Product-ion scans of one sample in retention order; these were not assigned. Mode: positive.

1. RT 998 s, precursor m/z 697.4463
351.236 0.04; 350.240 0.20; 349.236 0.96; 333.225 0.03; 332.231 0.28; 331.225 1.00; 317.212 0.03; 305.240 0.02; 304.232 0.10; 303.229 0.60; 299.204 0.03; 271.208 0.08

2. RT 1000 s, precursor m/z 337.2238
319.222 0.05; 291.240 0.13; 286.279 0.07; 277.210 0.15; 259.203 0.16; 241.197 0.05; 231.236 0.07; 203.187 0.05; 177.126 0.07; 175.161 0.06; 171.117 0.06; 161.141 0.08; 157.119 0.05; 149.127 0.06; 135.117 0.26; 133.102 0.05; 125.096 0.08; 122.105 0.06; 121.100 1.00; 107.082 0.05; 96.098 0.05; 95.087 0.08; 93.070 0.13

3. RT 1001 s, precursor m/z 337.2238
291.234 0.10; 277.217 0.08; 259.206 0.13; 241.249 0.05; 241.195 0.09; 231.242 0.05; 189.133 0.04; 185.127 0.07; 175.146 0.07; 161.132 0.11; 147.118 0.04; 145.097 0.04; 135.116 0.14; 125.098 0.11; 122.114 0.08; 121.144 0.04; 121.101 1.00; 109.103 0.04; 95.085 0.09; 93.068 0.04

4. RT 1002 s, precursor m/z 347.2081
303.226 0.63; 301.223 0.14; 289.212 0.13; 287.200 0.19; 271.201 0.43; 253.189 0.12; 243.173 0.20; 241.196 0.16; 219.135 0.31; 215.175 0.16; 213.159 0.18; 187.145 0.20; 175.149 0.23; 175.116 0.21; 173.131 0.50; 161.130 0.12; 159.118 0.38; 153.131 0.14; 147.118 0.44; 145.100 0.41; 133.101 1.00; 131.085 0.33; 129.091 0.14; 123.114 0.17; 123.082 0.13; 121.100 0.20; 119.085 0.61; 109.102 0.20; 107.084 0.20; 105.073 0.20; 97.100 0.41; 95.084 0.45; 93.070 0.19; 91.053 0.15; 81.068 0.17; 69.069 0.13

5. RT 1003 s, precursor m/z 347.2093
303.233 0.22; 301.218 0.18; 289.212 0.10; 287.201 0.37; 271.201 0.15; 269.190 0.13; 253.190 0.10; 241.195 0.16; 219.138 0.48; 215.181 0.13; 213.165 0.29; 187.146 0.32; 185.129 0.12; 177.125 0.17; 177.092 0.13; 175.147 0.47; 174.137 0.15; 173.132 0.95; 171.117 0.11; 163.073 0.13; 159.116 0.23; 157.103 0.13; 147.117 0.32; 145.102 0.32; 134.108 0.15; 133.101 1.00; 131.086 0.35; 119.085 0.49; 109.099 0.16; 107.085 0.17; 105.070 0.31; 97.100 0.22; 95.084 0.33; 93.071 0.12; 91.053 0.12; 81.070 0.24

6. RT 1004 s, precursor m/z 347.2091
301.214 0.17; 288.200 0.12; 287.199 0.51; 269.188 0.20; 251.179 0.11; 241.195 0.25; 220.141 0.15; 219.135 0.52; 213.164 0.37; 201.126 0.10; 191.104 0.12; 187.146 0.30; 185.130 0.09; 177.091 0.11; 175.148 0.57; 174.133 0.16; 173.131 0.88; 171.115 0.16; 163.075 0.13; 159.118 0.19; 147.117 0.38; 145.100 0.51; 134.103 0.12; 133.101 1.00; 131.085 0.54; 123.080 0.10; 121.102 0.10; 119.085 0.56; 117.072 0.11; 109.099 0.17; 107.085 0.20; 105.069 0.44; 97.099 0.10; 95.086 0.37; 93.071 0.10; 81.070 0.15

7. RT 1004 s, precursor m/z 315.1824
269.172 0.09; 219.130 0.11; 215.141 0.11; 199.147 0.15; 197.131 0.13; 187.148 0.38; 185.132 0.17; 174.138 0.14; 173.188 0.12; 173.134 0.70; 171.115 0.15; 163.066 0.09; 161.131 0.09; 159.114 0.33; 157.102 0.10; 147.116 0.12; 146.106 0.11; 145.100 0.85; 143.085 0.13; 134.104 0.09; 133.101 0.66; 132.090 0.21; 131.086 1.00; 123.077 0.18; 121.100 0.14; 119.085 0.32; 117.070 0.63; 109.103 0.12; 107.085 0.25; 106.071 0.09; 105.070 0.35; 95.085 0.36; 93.070 0.35; 91.053 0.18; 81.070 0.24; 67.053 0.11

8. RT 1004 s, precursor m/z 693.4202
349.240 0.05; 348.225 0.17; 347.221 0.79; 334.210 0.06; 333.203 0.26; 331.224 0.04; 330.216 0.09; 329.210 0.40; 317.197 0.03; 316.196 0.21; 315.194 1.00; 303.228 0.02; 302.220 0.03; 301.213 0.13; 287.197 0.08; 219.137 0.09; 175.147 0.08

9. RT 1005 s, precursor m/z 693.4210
349.233 0.03; 348.224 0.18; 347.220 0.80; 334.207 0.05; 333.206 0.23; 331.222 0.02; 330.214 0.09; 329.211 0.39; 317.202 0.02; 316.197 0.21; 315.194 1.00; 302.219 0.02; 301.215 0.10; 287.198 0.07; 219.138 0.08; 175.148 0.09

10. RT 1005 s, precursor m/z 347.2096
301.216 0.22; 287.198 0.48; 269.190 0.15; 251.176 0.11; 241.196 0.29; 220.139 0.13; 219.137 0.70; 213.163 0.29; 201.123 0.08; 199.151 0.09; 191.107 0.10; 187.148 0.28; 185.132 0.14; 177.091 0.18; 175.148 0.65; 174.137 0.10; 173.133 0.94; 163.076 0.17; 159.117 0.23; 157.101 0.11; 147.117 0.32; 145.102 0.31; 143.085 0.08; 134.105 0.14; 133.101 1.00; 131.084 0.44; 123.118 0.09; 123.080 0.10; 119.085 0.50; 117.070 0.16; 109.100 0.19; 107.085 0.14; 105.070 0.29; 95.085 0.34; 93.069 0.13; 81.069 0.12

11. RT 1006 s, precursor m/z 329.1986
269.187 0.06; 241.195 0.10; 213.165 0.17; 211.145 0.08; 199.153 0.05; 188.151 0.09; 187.146 0.17; 185.131 0.11; 176.151 0.10; 175.149 0.25; 173.132 0.13; 171.114 0.05; 159.118 0.22; 157.100 0.13; 155.104 0.08; 148.119 0.18; 147.116 0.57; 145.100 0.25; 134.097 0.08; 133.102 1.00; 131.084 0.19; 129.068 0.10; 119.086 0.48; 113.059 0.06; 109.103 0.21; 107.087 0.22; 106.071 0.09; 105.070 0.55; 95.087 0.46; 95.052 0.08; 93.070 0.20; 91.052 0.19; 81.070 0.17; 79.052 0.09; 69.065 0.06; 67.059 0.08

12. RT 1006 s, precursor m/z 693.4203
349.227 0.03; 348.224 0.20; 347.221 0.82; 334.208 0.05; 333.205 0.24; 330.213 0.08; 329.210 0.41; 316.198 0.20; 315.194 1.00; 302.218 0.03; 301.216 0.11; 287.198 0.06; 219.138 0.09; 175.148 0.09

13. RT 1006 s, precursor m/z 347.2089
301.216 0.18; 288.202 0.10; 287.199 0.46; 269.190 0.16; 251.179 0.11; 241.193 0.28; 220.139 0.12; 219.137 0.67; 213.162 0.26; 191.107 0.10; 187.148 0.30; 185.132 0.10; 177.092 0.14; 175.148 0.61; 174.135 0.16; 173.132 1.00; 171.115 0.13; 163.077 0.16; 159.117 0.28; 147.116 0.32; 145.101 0.40; 143.085 0.09; 141.089 0.09; 134.103 0.12; 133.101 0.93; 131.085 0.36; 123.116 0.12; 123.080 0.10; 119.084 0.47; 117.068 0.13; 109.102 0.18; 107.085 0.17; 105.069 0.27; 95.085 0.33; 93.069 0.12; 81.069 0.10

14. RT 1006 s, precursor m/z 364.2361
333.202 0.08; 316.198 0.08; 315.192 0.31; 302.219 0.09; 301.217 0.41; 288.202 0.11; 287.199 0.82; 269.189 0.17; 251.177 0.07; 241.195 0.25; 220.141 0.14; 219.138 1.00; 213.164 0.24; 201.126 0.07; 187.147 0.12; 185.129 0.06; 177.090 0.16; 176.149 0.13; 175.148 0.77; 174.133 0.10; 173.133 0.47; 171.117 0.07; 163.078 0.08; 159.116 0.19; 147.116 0.19; 145.101 0.20; 141.092 0.09; 133.101 0.49; 131.086 0.14; 119.085 0.17; 117.068 0.06; 109.101 0.10; 107.086 0.07; 105.069 0.15; 95.085 0.20; 81.071 0.07

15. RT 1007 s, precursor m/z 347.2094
301.216 0.21; 288.204 0.09; 287.199 0.51; 269.189 0.15; 241.193 0.33; 220.140 0.13; 219.137 0.82; 213.163 0.25; 201.129 0.10; 191.105 0.13; 188.154 0.09; 187.148 0.28; 177.091 0.18; 176.151 0.09; 175.148 0.71; 174.137 0.14; 173.132 0.95; 171.117 0.11; 163.074 0.17; 159.116 0.28; 147.116 0.34; 145.101 0.42; 143.086 0.09; 141.092 0.08; 134.104 0.11; 133.101 1.00; 131.084 0.39; 123.078 0.12; 119.084 0.44; 117.070 0.18; 109.101 0.21; 107.085 0.18; 105.070 0.31; 95.086 0.38; 93.071 0.09; 81.070 0.12

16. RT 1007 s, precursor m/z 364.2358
333.204 0.08; 316.202 0.07; 315.192 0.31; 302.218 0.10; 301.213 0.46; 288.202 0.16; 287.200 0.83; 269.189 0.15; 251.180 0.08; 241.194 0.21; 220.142 0.19; 219.137 1.00; 213.163 0.25; 201.125 0.09; 191.105 0.07; 187.145 0.12; 177.090 0.11; 176.151 0.11; 175.148 0.74; 174.136 0.08; 173.133 0.46; 163.074 0.11; 159.118 0.18; 147.118 0.16; 145.100 0.16; 135.117 0.05; 134.103 0.05; 133.101 0.47; 131.084 0.11; 123.081 0.06; 119.085 0.26; 109.100 0.12; 107.084 0.08; 105.069 0.13; 95.086 0.17; 81.071 0.06

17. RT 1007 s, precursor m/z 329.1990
269.185 0.08; 241.190 0.11; 213.162 0.24; 196.124 0.06; 195.128 0.06; 188.158 0.05; 187.147 0.08; 185.135 0.07; 175.149 0.38; 173.129 0.17; 159.117 0.12; 158.099 0.07; 157.098 0.08; 148.123 0.06; 147.117 0.26; 147.078 0.07; 145.100 0.28; 143.085 0.08; 134.101 0.08; 133.100 1.00; 131.084 0.15; 127.072 0.06; 120.093 0.08; 119.085 0.63; 119.050 0.06; 113.059 0.13; 109.101 0.11; 107.084 0.16; 106.074 0.11; 105.070 0.57; 96.091 0.07; 95.085 0.43; 93.070 0.12; 91.053 0.22; 81.071 0.24; 67.055 0.12

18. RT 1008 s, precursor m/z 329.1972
269.186 0.17; 241.195 0.08; 213.160 0.17; 199.147 0.11; 188.160 0.07; 187.150 0.28; 185.124 0.10; 175.148 0.46; 173.130 0.15; 172.116 0.08; 171.117 0.13; 162.135 0.07; 159.117 0.36; 147.119 0.32; 146.101 0.07; 145.102 0.28; 143.109 0.07; 143.081 0.06; 135.112 0.08; 133.100 1.00; 131.083 0.15; 127.082 0.09; 123.080 0.09; 121.100 0.12; 120.093 0.18; 119.085 0.68; 113.059 0.13; 109.103 0.17; 107.083 0.28; 105.069 0.69; 95.086 0.22; 93.068 0.16; 91.055 0.17; 81.072 0.31; 79.054 0.10; 67.054 0.09

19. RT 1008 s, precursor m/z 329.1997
269.203 0.07; 241.195 0.11; 227.138 0.06; 213.161 0.18; 211.155 0.07; 188.151 0.08; 187.148 0.16; 187.108 0.11; 185.138 0.11; 176.162 0.06; 175.145 0.31; 173.129 0.09; 171.114 0.07; 159.117 0.25; 157.100 0.07; 149.138 0.09; 147.118 0.30; 147.078 0.07; 146.110 0.09; 145.100 0.24; 134.103 0.14; 133.100 1.00; 131.085 0.09; 127.072 0.07; 121.100 0.07; 120.083 0.06; 119.086 0.71; 113.060 0.12; 109.101 0.18; 107.087 0.16; 105.072 0.52; 96.086 0.11; 95.086 0.45; 93.068 0.17; 91.053 0.19; 81.076 0.10

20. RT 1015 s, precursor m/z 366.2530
331.224 0.13; 316.187 0.09; 315.190 0.08; 304.237 0.19; 303.229 1.00; 302.217 0.10; 301.214 0.16; 289.277 0.10; 289.210 0.20; 288.209 0.12; 287.203 0.21; 271.210 0.25; 269.188 0.12; 241.191 0.09; 229.161 0.08; 220.144 0.12; 219.136 0.26; 215.177 0.07; 187.151 0.11; 175.148 0.31; 173.136 0.20; 159.121 0.14; 157.120 0.13; 147.117 0.16; 145.102 0.28; 139.110 0.16; 134.103 0.17; 133.101 0.61; 131.083 0.08; 121.101 0.08; 119.084 0.23; 109.099 0.14; 107.084 0.08; 105.069 0.13; 97.099 0.18; 95.086 0.10

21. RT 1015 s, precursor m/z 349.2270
304.231 0.10; 303.230 0.30; 289.214 0.10; 288.201 0.07; 287.197 0.13; 272.206 0.06; 271.208 0.15; 243.202 0.09; 242.217 0.06; 229.162 0.08; 219.141 0.12; 215.177 0.14; 213.159 0.07; 189.129 0.06; 187.146 0.09; 173.135 0.24; 165.091 0.06; 161.132 0.08; 159.112 0.11; 151.114 0.10; 148.118 0.08; 147.117 0.25; 146.101 0.11; 145.100 0.27; 139.112 0.07; 134.105 0.15; 133.100 1.00; 131.082 0.19; 119.084 0.24; 109.099 0.09; 107.085 0.05; 105.070 0.24; 97.102 0.12; 95.086 0.19; 83.083 0.07; 79.055 0.08

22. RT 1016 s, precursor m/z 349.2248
304.237 0.09; 303.232 0.43; 289.221 0.10; 271.209 0.10; 253.190 0.08; 243.212 0.08; 219.137 0.10; 215.175 0.17; 211.145 0.06; 209.138 0.05; 197.140 0.06; 187.150 0.06; 175.147 0.11; 174.136 0.05; 173.132 0.10; 161.134 0.06; 159.115 0.08; 157.115 0.07; 155.103 0.05; 153.129 0.06; 147.115 0.25; 146.107 0.05; 145.100 0.21; 139.108 0.06; 134.106 0.10; 133.101 1.00; 131.082 0.11; 125.096 0.12; 119.085 0.28; 111.116 0.05; 109.099 0.10; 107.085 0.08; 105.070 0.20; 97.102 0.21; 95.090 0.08; 81.071 0.06

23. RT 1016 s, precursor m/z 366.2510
304.238 0.28; 303.231 1.00; 301.213 0.05; 289.215 0.21; 288.200 0.08; 287.207 0.05; 271.205 0.18; 253.189 0.13; 243.206 0.06; 229.159 0.05; 219.132 0.08; 216.177 0.05; 215.181 0.07; 213.160 0.05; 187.147 0.04; 175.146 0.11; 173.133 0.10; 159.118 0.07; 157.122 0.12; 153.127 0.06; 147.116 0.19; 145.100 0.18; 139.110 0.07; 135.112 0.05; 134.106 0.06; 133.101 0.62; 131.085 0.06; 125.098 0.09; 121.100 0.05; 119.085 0.18; 111.116 0.06; 109.101 0.08; 105.069 0.09; 97.101 0.09; 95.086 0.05; 81.069 0.05

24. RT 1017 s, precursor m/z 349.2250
304.236 0.08; 303.230 0.46; 289.216 0.20; 271.203 0.18; 253.190 0.09; 243.208 0.07; 229.156 0.05; 221.153 0.06; 215.178 0.14; 201.163 0.06; 187.149 0.07; 175.147 0.09; 173.130 0.13; 161.133 0.07; 159.115 0.08; 157.121 0.07; 153.129 0.04; 147.117 0.32; 145.101 0.29; 139.113 0.05; 134.105 0.13; 133.101 1.00; 131.085 0.08; 125.095 0.11; 121.099 0.07; 120.088 0.04; 119.085 0.27; 111.116 0.07; 109.103 0.09; 107.086 0.05; 105.070 0.23; 97.101 0.20; 95.084 0.09; 91.054 0.05; 81.069 0.07; 69.069 0.11

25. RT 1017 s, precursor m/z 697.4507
351.244 0.03; 350.238 0.26; 349.237 0.93; 347.218 0.04; 333.224 0.04; 332.229 0.32; 331.226 1.00; 329.214 0.02; 316.197 0.02; 315.198 0.03; 304.236 0.11; 303.230 0.47; 301.211 0.02; 271.200 0.05

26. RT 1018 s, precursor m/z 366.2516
331.225 0.04; 304.233 0.27; 303.231 1.00; 290.218 0.05; 289.218 0.17; 272.212 0.04; 271.207 0.16; 253.193 0.10; 243.208 0.05; 229.161 0.06; 221.150 0.05; 215.177 0.06; 187.147 0.05; 175.146 0.04; 173.130 0.06; 161.131 0.03; 159.117 0.05; 157.123 0.09; 153.127 0.05; 147.117 0.14; 146.104 0.03; 145.100 0.14; 139.112 0.06; 134.104 0.08; 133.101 0.51; 131.083 0.04; 129.091 0.03; 125.095 0.08; 121.102 0.03; 119.086 0.12; 111.117 0.03; 109.101 0.05; 107.085 0.03; 105.070 0.07; 97.101 0.10; 95.086 0.07

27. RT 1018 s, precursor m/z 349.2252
304.234 0.10; 303.232 0.44; 290.219 0.04; 289.216 0.18; 272.212 0.04; 271.204 0.17; 253.194 0.07; 243.209 0.05; 229.158 0.05; 215.178 0.13; 187.147 0.07; 175.147 0.06; 173.131 0.10; 161.132 0.07; 159.118 0.07; 157.121 0.07; 153.128 0.05; 147.117 0.28; 145.101 0.26; 139.113 0.05; 135.117 0.04; 134.104 0.10; 133.101 1.00; 131.085 0.06; 125.095 0.08; 121.100 0.06; 119.085 0.25; 111.116 0.09; 109.101 0.07; 107.085 0.06; 105.071 0.15; 97.101 0.26; 95.086 0.09; 91.054 0.05; 81.068 0.05; 69.069 0.10

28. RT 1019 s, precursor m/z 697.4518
351.243 0.02; 350.240 0.22; 349.236 0.99; 333.233 0.03; 332.230 0.25; 331.226 1.00; 304.236 0.07; 303.231 0.39; 271.206 0.04

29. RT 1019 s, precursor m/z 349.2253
304.236 0.10; 303.232 0.43; 290.219 0.04; 289.216 0.16; 271.207 0.13; 253.196 0.07; 243.208 0.06; 215.178 0.09; 189.128 0.04; 187.147 0.06; 175.148 0.04; 173.131 0.07; 161.131 0.06; 159.116 0.09; 157.121 0.06; 153.127 0.04; 148.119 0.04; 147.116 0.30; 145.101 0.24; 139.112 0.07; 135.115 0.05; 134.104 0.10; 133.101 1.00; 131.085 0.07; 125.096 0.08; 121.100 0.05; 119.085 0.21; 111.117 0.06; 109.100 0.07; 107.084 0.05; 105.070 0.17; 97.101 0.22; 95.086 0.09; 91.054 0.06; 81.070 0.04; 69.070 0.06

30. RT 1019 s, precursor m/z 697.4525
351.244 0.02; 350.240 0.21; 349.237 0.96; 333.234 0.02; 332.229 0.24; 331.226 1.00; 304.235 0.08; 303.231 0.38; 271.206 0.05

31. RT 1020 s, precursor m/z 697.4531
350.240 0.20; 349.236 0.88; 333.233 0.02; 332.229 0.22; 331.226 1.00; 304.236 0.07; 303.231 0.38; 271.206 0.04

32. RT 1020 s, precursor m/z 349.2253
304.233 0.10; 303.232 0.42; 289.215 0.17; 271.206 0.13; 253.195 0.09; 243.210 0.05; 229.160 0.04; 221.154 0.04; 215.178 0.11; 187.149 0.05; 175.148 0.03; 173.131 0.06; 161.132 0.05; 159.116 0.08; 157.121 0.06; 153.128 0.04; 148.120 0.04; 147.116 0.27; 145.101 0.23; 139.111 0.08; 134.104 0.11; 133.101 1.00; 131.086 0.06; 129.091 0.03; 125.096 0.08; 121.099 0.05; 119.086 0.23; 111.117 0.08; 109.101 0.07; 107.084 0.05; 105.070 0.23; 97.101 0.23; 95.086 0.08; 91.054 0.04; 81.068 0.05; 69.070 0.06

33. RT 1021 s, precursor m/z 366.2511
331.226 0.03; 305.235 0.03; 304.234 0.20; 303.231 1.00; 290.221 0.04; 289.216 0.20; 272.210 0.04; 271.206 0.21; 253.196 0.09; 243.207 0.06; 229.157 0.05; 221.153 0.03; 215.177 0.07; 175.147 0.03; 173.130 0.06; 171.138 0.03; 159.117 0.05; 157.122 0.09; 153.126 0.05; 147.117 0.17; 145.102 0.15; 143.103 0.02; 139.111 0.07; 134.104 0.04; 133.101 0.55; 131.085 0.03; 125.096 0.06; 119.085 0.11; 111.117 0.05; 109.102 0.04; 107.085 0.03; 105.070 0.08; 97.101 0.13; 95.085 0.05; 91.053 0.03; 81.069 0.03

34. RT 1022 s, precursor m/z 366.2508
331.228 0.04; 304.234 0.22; 303.231 1.00; 290.217 0.04; 289.215 0.18; 272.209 0.04; 271.204 0.20; 253.192 0.09; 243.208 0.07; 229.157 0.04; 221.155 0.03; 215.178 0.06; 187.146 0.03; 185.152 0.02; 173.131 0.05; 161.132 0.03; 159.116 0.06; 157.122 0.07; 153.127 0.05; 147.117 0.17; 145.101 0.15; 139.112 0.05; 134.104 0.05; 133.101 0.48; 131.084 0.04; 129.089 0.03; 125.095 0.07; 121.100 0.03; 119.084 0.11; 111.117 0.03; 109.100 0.03; 105.070 0.06; 97.101 0.13; 95.086 0.04; 81.070 0.03; 69.071 0.03

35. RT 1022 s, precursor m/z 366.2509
331.224 0.04; 304.236 0.22; 303.231 1.00; 290.216 0.05; 289.216 0.20; 272.208 0.05; 271.204 0.22; 253.194 0.10; 243.208 0.06; 229.158 0.04; 221.152 0.03; 215.177 0.07; 209.152 0.02; 187.149 0.03; 175.148 0.03; 173.132 0.05; 159.117 0.05; 157.122 0.09; 153.125 0.05; 147.116 0.14; 145.100 0.15; 139.111 0.07; 134.104 0.05; 133.101 0.56; 131.084 0.04; 125.095 0.06; 121.101 0.03; 119.085 0.12; 111.117 0.03; 109.101 0.04; 107.085 0.03; 105.069 0.09; 97.100 0.11; 95.086 0.05; 81.070 0.03; 69.069 0.03

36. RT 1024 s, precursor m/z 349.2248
304.233 0.11; 303.230 0.48; 290.218 0.05; 289.216 0.18; 272.208 0.04; 271.205 0.15; 253.193 0.08; 243.210 0.06; 215.179 0.09; 189.126 0.05; 187.148 0.06; 173.130 0.09; 161.131 0.06; 159.116 0.08; 157.121 0.07; 153.125 0.06; 147.116 0.27; 145.099 0.25; 139.111 0.07; 135.117 0.05; 134.105 0.09; 133.101 1.00; 131.085 0.07; 129.091 0.04; 125.096 0.07; 121.101 0.06; 119.086 0.25; 111.116 0.06; 109.102 0.07; 107.084 0.06; 105.069 0.19; 97.101 0.28; 95.086 0.08; 91.053 0.04; 81.070 0.07; 69.069 0.09

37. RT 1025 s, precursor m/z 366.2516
331.223 0.04; 304.235 0.20; 303.231 1.00; 290.219 0.04; 289.214 0.20; 272.209 0.03; 271.206 0.23; 253.196 0.09; 243.209 0.07; 229.160 0.04; 221.157 0.03; 215.178 0.08; 207.141 0.03; 187.146 0.03; 173.132 0.06; 161.133 0.04; 159.118 0.05; 157.121 0.10; 153.127 0.05; 148.119 0.03; 147.116 0.17; 145.101 0.18; 139.112 0.06; 134.104 0.05; 133.101 0.57; 131.084 0.03; 125.096 0.07; 121.102 0.04; 119.085 0.10; 111.118 0.04; 109.100 0.04; 105.069 0.08; 97.101 0.11; 95.085 0.05; 81.069 0.03; 69.069 0.03

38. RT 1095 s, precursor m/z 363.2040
285.190 0.08; 229.182 0.06; 226.100 0.05; 189.122 0.05; 187.116 0.09; 177.115 0.07; 159.114 0.05; 149.091 0.06; 148.088 0.16; 147.078 1.00; 145.112 0.07; 145.066 0.08; 135.113 0.07; 135.080 0.06; 122.062 0.07; 121.062 0.21; 109.058 0.06; 97.103 0.06; 79.050 0.07

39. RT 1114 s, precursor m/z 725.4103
725.419 0.84; 708.439 0.12; 707.422 0.24; 694.400 0.33; 693.390 0.33; 679.412 0.42; 676.383 0.14; 675.433 0.19; 675.374 0.15; 666.425 0.12; 665.393 0.21; 662.377 0.12; 661.366 0.21; 657.410 0.19; 648.413 0.21; 647.386 0.49; 643.363 0.14; 634.382 0.12; 633.399 0.14; 633.349 0.11; 629.380 0.21; 616.369 0.12; 615.363 0.15; 377.224 0.13; 364.217 0.32; 363.213 1.00; 346.207 0.18; 345.208 0.35; 331.183 0.20; 317.212 0.41; 313.184 0.14; 299.198 0.15; 285.183 0.18; 259.125 0.15; 245.151 0.30; 213.123 0.19

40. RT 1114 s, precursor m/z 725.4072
708.420 0.34; 707.415 0.27; 694.392 0.19; 693.507 0.24; 693.397 0.30; 680.421 0.32; 679.412 0.57; 677.388 0.13; 676.395 0.17; 675.386 0.29; 666.404 0.14; 665.399 0.16; 662.413 0.18; 661.387 0.51; 648.414 0.17; 647.484 0.23; 647.404 0.69; 639.359 0.11; 633.446 0.12; 633.382 0.17; 629.379 0.31; 615.364 0.19; 435.266 0.11; 403.238 0.12; 364.215 0.28; 363.218 1.00; 361.181 0.12; 346.209 0.14; 345.208 0.44; 331.197 0.21; 317.254 0.20; 317.208 0.22; 313.179 0.20; 299.198 0.17; 285.177 0.20; 245.151 0.16

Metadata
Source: Eremophila simulans
MS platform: micrOTOF-Q II
Study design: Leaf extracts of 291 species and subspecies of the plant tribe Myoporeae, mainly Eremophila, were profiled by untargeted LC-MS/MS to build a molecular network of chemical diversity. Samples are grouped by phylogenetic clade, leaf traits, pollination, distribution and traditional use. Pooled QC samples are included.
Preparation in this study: Leaf material extracted (weight normalised), 50% acetonitrile extract, LC-MS/MS on micrOTOF-Q II, used for feature-based molecular networking.
Sample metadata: phylogenetic clade: h12; setting: eremean; material: leaf extract
Study: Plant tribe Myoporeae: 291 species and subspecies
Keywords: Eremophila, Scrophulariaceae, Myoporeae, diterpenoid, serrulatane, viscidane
